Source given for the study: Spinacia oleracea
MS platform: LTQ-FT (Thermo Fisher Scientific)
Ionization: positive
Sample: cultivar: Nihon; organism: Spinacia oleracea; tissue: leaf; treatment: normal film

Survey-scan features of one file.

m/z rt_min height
528.278 19.01 1.1e4
648.254 19.04 3.0e4
631.228 19.04 2.0e4
236.184 19.04 1.8e4
782.390 19.04 1.3e4
1173.082 19.04 1.2e4
309.998 19.04 9.6e3
1289.366 19.07 2.5e4
671.183 19.07 2.0e4
266.233 19.07 7.6e3
1123.682 19.13 1.4e4
811.920 19.16 3.0e4
1001.036 19.19 2.4e4
951.264 19.19 1.8e4
598.610 19.22 2.0e4
698.044 19.22 2.0e4
697.875 19.22 1.7e4
460.725 19.22 1.0e4
598.324 19.22 9.4e3
789.800 19.25 2.5e4
552.873 19.25 2.4e4
1382.127 19.25 2.3e4
611.288 19.25 2.1e4
539.594 19.25 2.0e4
921.434 19.25 1.9e4
269.800 19.25 1.7e4
1049.055 19.25 1.7e4
394.911 19.25 1.6e4
215.843 19.25 1.6e4
552.880 19.25 1.6e4
460.730 19.25 1.4e4
425.290 19.25 1.4e4
215.842 19.25 1.3e4
782.544 19.25 1.3e4
359.730 19.25 1.3e4
594.496 19.25 1.1e4
789.782 19.27 2.9e4
552.855 19.27 2.7e4
921.408 19.27 2.5e4
594.697 19.27 2.4e4
1105.681 19.27 2.4e4
1382.082 19.27 2.3e4
394.903 19.27 2.3e4
614.290 19.27 2.2e4
521.875 19.27 2.0e4
522.193 19.27 2.0e4
460.719 19.27 1.8e4
425.280 19.27 1.8e4
394.898 19.27 1.7e4
269.802 19.27 1.7e4
269.804 19.27 1.7e4
368.576 19.27 1.6e4
502.601 19.27 1.5e4
539.602 19.27 1.5e4
594.896 19.27 1.4e4
179.869 19.27 1.4e4
521.701 19.27 1.4e4
1105.412 19.27 1.3e4
1043.444 19.27 1.3e4
1044.108 19.27 1.1e4
345.541 19.27 1.0e4
154.173 19.27 1.0e4
1043.430 19.27 1.0e4
327.692 19.27 9.0e3
134.902 19.27 8.5e3
988.705 19.30 1.9e4
751.247 19.30 1.7e4
614.259 19.33 2.3e4
789.763 19.33 1.8e4
552.836 19.33 1.8e4
582.277 19.33 1.6e4
394.888 19.33 1.6e4
425.263 19.33 1.4e4
803.226 19.33 1.1e4
420.187 19.36 2.3e4
614.267 19.36 2.2e4
552.846 19.36 1.5e4
1105.651 19.36 1.4e4
612.209 19.36 7.9e3
833.237 19.39 2.0e4
338.181 19.39 1.3e4
469.354 19.39 1.3e4
695.277 19.43 2.6e4
712.304 19.43 2.4e4
374.145 19.43 2.2e4
350.117 19.46 2.1e4
442.229 19.46 1.1e4
1124.684 19.46 9.3e3
811.920 19.49 2.8e4
1024.048 19.49 1.9e4
1048.721 19.49 1.4e4
249.206 19.49 7.9e3
556.240 19.55 1.0e4
813.746 19.55 1.0e4
1006.377 19.55 9.2e3
670.367 19.55 7.6e3
439.182 19.58 2.9e4
350.117 19.58 2.1e4
456.208 19.58 1.3e4
549.255 19.58 1.2e4
1382.072 19.58 1.1e4
1120.733 19.58 1.0e4
732.472 19.61 1.9e4
732.673 19.61 1.3e4
491.176 19.61 1.2e4
813.857 19.61 1.1e4
995.269 19.64 1.9e4
609.219 19.64 1.6e4
864.331 19.64 1.1e4
249.206 19.64 8.4e3
691.020 19.67 2.2e4
614.243 19.67 2.2e4
552.821 19.67 1.7e4
610.561 19.67 1.7e4
732.574 19.67 1.5e4
500.852 19.67 1.5e4
394.875 19.67 1.3e4
666.066 19.67 1.3e4
460.688 19.67 1.2e4
1007.047 19.67 1.1e4
425.247 19.67 1.1e4
610.644 19.67 7.5e3
486.219 19.70 2.8e4
236.184 19.70 2.1e4
665.976 19.70 1.8e4
732.773 19.70 1.3e4
813.969 19.70 1.1e4
666.248 19.70 1.0e4
1026.053 19.70 9.9e3
350.117 19.73 2.3e4
1025.389 19.73 1.2e4
666.158 19.73 1.0e4
614.256 19.76 2.7e4
521.203 19.76 2.1e4
357.119 19.76 2.0e4
502.575 19.76 1.8e4
665.793 19.76 1.0e4
1020.336 19.76 8.2e3
552.830 19.80 2.2e4
394.884 19.80 2.0e4
811.193 19.80 1.2e4
1445.042 19.83 2.3e4
790.159 19.83 2.0e4
1445.543 19.83 1.8e4
1227.100 19.83 1.8e4
327.691 19.83 1.3e4
827.167 19.83 1.2e4
1382.050 19.86 3.0e4
502.581 19.86 2.9e4
988.044 19.86 2.7e4
502.589 19.86 2.6e4
425.261 19.86 2.5e4
263.070 19.86 2.4e4
394.893 19.86 2.3e4
460.707 19.86 2.0e4
368.563 19.86 2.0e4
333.061 19.86 1.8e4
327.687 19.86 1.6e4
345.524 19.86 1.1e4
325.201 19.86 9.7e3
394.898 19.89 3.0e4
460.714 19.89 2.3e4
368.571 19.89 2.0e4
614.292 19.89 1.5e4
609.133 19.89 1.3e4
460.720 19.89 1.1e4
394.887 19.92 2.8e4
1105.662 19.92 2.7e4
921.393 19.92 2.7e4
460.698 19.92 2.3e4
1059.992 19.92 1.4e4
837.302 19.92 1.3e4
743.937 19.92 1.3e4
345.528 19.92 1.1e4
325.204 19.92 7.7e3
425.276 19.95 2.9e4
921.413 19.95 2.8e4
669.846 19.95 2.1e4
359.734 19.95 2.1e4
1000.622 19.95 2.0e4
215.842 19.95 1.7e4
359.729 19.95 1.5e4
359.739 19.95 1.5e4
215.840 19.95 1.5e4
608.951 19.95 1.5e4
1204.463 19.95 1.4e4
744.494 19.95 1.4e4
154.173 19.95 8.4e3
269.804 19.98 2.1e4
539.594 19.98 2.1e4
269.801 19.98 1.6e4
1001.092 19.98 1.6e4
836.929 19.98 1.5e4
1128.764 19.98 1.4e4
345.532 19.98 1.1e4
670.146 19.98 1.1e4
154.173 19.98 8.9e3
1059.564 20.01 2.3e4
744.161 20.01 2.3e4
827.424 20.01 1.8e4
